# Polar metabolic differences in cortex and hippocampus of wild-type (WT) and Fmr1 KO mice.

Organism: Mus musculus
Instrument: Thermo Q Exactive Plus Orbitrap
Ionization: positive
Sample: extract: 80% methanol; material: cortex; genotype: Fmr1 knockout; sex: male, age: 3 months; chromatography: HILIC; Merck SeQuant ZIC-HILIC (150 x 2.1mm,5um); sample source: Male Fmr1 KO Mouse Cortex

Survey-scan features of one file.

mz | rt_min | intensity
668.156 | 10.23 | 3.6e5
190.107 | 10.23 | 1.5e5
408.161 | 10.25 | 4.0e5
744.083 | 10.25 | 3.0e5
346.126 | 10.25 | 1.9e5
621.945 | 10.25 | 1.7e5
344.057 | 10.25 | 1.7e5
727.123 | 10.27 | 6.3e5
205.118 | 10.27 | 1.3e5
98.097 | 10.27 | 1.2e5
710.793 | 10.27 | 1.2e5
195.076 | 10.27 | 9.9e4
386.047 | 10.30 | 4.6e5
632.174 | 10.30 | 4.0e5
135.030 | 10.30 | 1.6e5
305.115 | 10.30 | 1.2e5
104.119 | 10.32 | 3.0e5
243.144 | 10.32 | 2.5e5
427.095 | 10.34 | 4.3e5
934.054 | 10.34 | 2.0e5
259.190 | 10.34 | 1.8e5
114.111 | 10.34 | 1.6e5
284.053 | 10.34 | 1.4e5
388.342 | 10.34 | 1.1e5
269.077 | 10.37 | 4.7e5
241.082 | 10.37 | 3.8e5
202.180 | 10.37 | 1.7e5
128.071 | 10.37 | 1.7e5
184.181 | 10.37 | 1.5e5
728.125 | 10.37 | 1.3e5
127.039 | 10.37 | 1.3e5
85.048 | 10.37 | 9.7e4
243.074 | 10.39 | 6.0e5
102.055 | 10.39 | 5.9e5
245.077 | 10.39 | 1.7e5
206.152 | 10.39 | 1.2e5
158.045 | 10.42 | 6.4e5
263.087 | 10.42 | 5.6e5
581.194 | 10.42 | 1.8e5
145.097 | 10.42 | 1.7e5
537.099 | 10.42 | 1.5e5
136.039 | 10.42 | 1.5e5
200.201 | 10.42 | 1.4e5
96.081 | 10.44 | 3.2e5
140.995 | 10.44 | 1.4e5
102.128 | 10.44 | 1.2e5
182.165 | 10.44 | 9.7e4
279.093 | 10.44 | 9.6e4
187.000 | 10.46 | 2.3e5
299.085 | 10.46 | 1.8e5
284.197 | 10.46 | 1.5e5
260.076 | 10.46 | 1.4e5
404.025 | 10.46 | 1.3e5
194.085 | 10.49 | 2.2e5
205.086 | 10.51 | 8.3e4
291.082 | 10.54 | 2.2e5
262.140 | 10.54 | 1.5e5
129.102 | 10.54 | 1.3e5
176.962 | 10.54 | 1.1e5
689.047 | 10.54 | 8.7e4
262.040 | 10.56 | 1.0e5
352.135 | 10.56 | 9.2e4
95.061 | 10.56 | 8.3e4
142.948 | 10.56 | 7.4e4
336.140 | 10.59 | 1.7e5
290.146 | 10.59 | 1.2e5
107.071 | 10.59 | 6.9e4
339.014 | 10.59 | 6.1e4
124.059 | 10.61 | 2.0e5
313.064 | 10.61 | 8.2e4
115.070 | 10.61 | 8.0e4
103.956 | 10.61 | 7.5e4
111.044 | 10.61 | 6.8e4
215.154 | 10.63 | 5.0e5
283.019 | 10.63 | 2.6e5
301.152 | 10.63 | 1.5e5
102.092 | 10.63 | 1.4e5
183.186 | 10.63 | 9.3e4
269.211 | 10.63 | 9.0e4
152.071 | 10.63 | 8.5e4
120.102 | 10.63 | 7.1e4
417.377 | 10.66 | 1.0e5
96.045 | 10.66 | 7.8e4
90.092 | 10.71 | 1.9e5
377.001 | 10.73 | 1.8e5
651.115 | 10.73 | 1.2e5
284.961 | 10.73 | 6.5e4
137.046 | 10.76 | 1.0e5
212.106 | 10.76 | 6.8e4
105.074 | 10.76 | 6.2e4
107.049 | 10.78 | 1.2e5
669.079 | 10.78 | 9.7e4
212.085 | 10.78 | 8.2e4
484.117 | 10.80 | 1.7e5
132.089 | 10.80 | 7.9e4
171.100 | 10.80 | 6.5e4
128.107 | 10.80 | 5.3e4
635.142 | 10.83 | 6.4e5
308.082 | 10.83 | 2.6e5
100.076 | 10.83 | 9.5e4
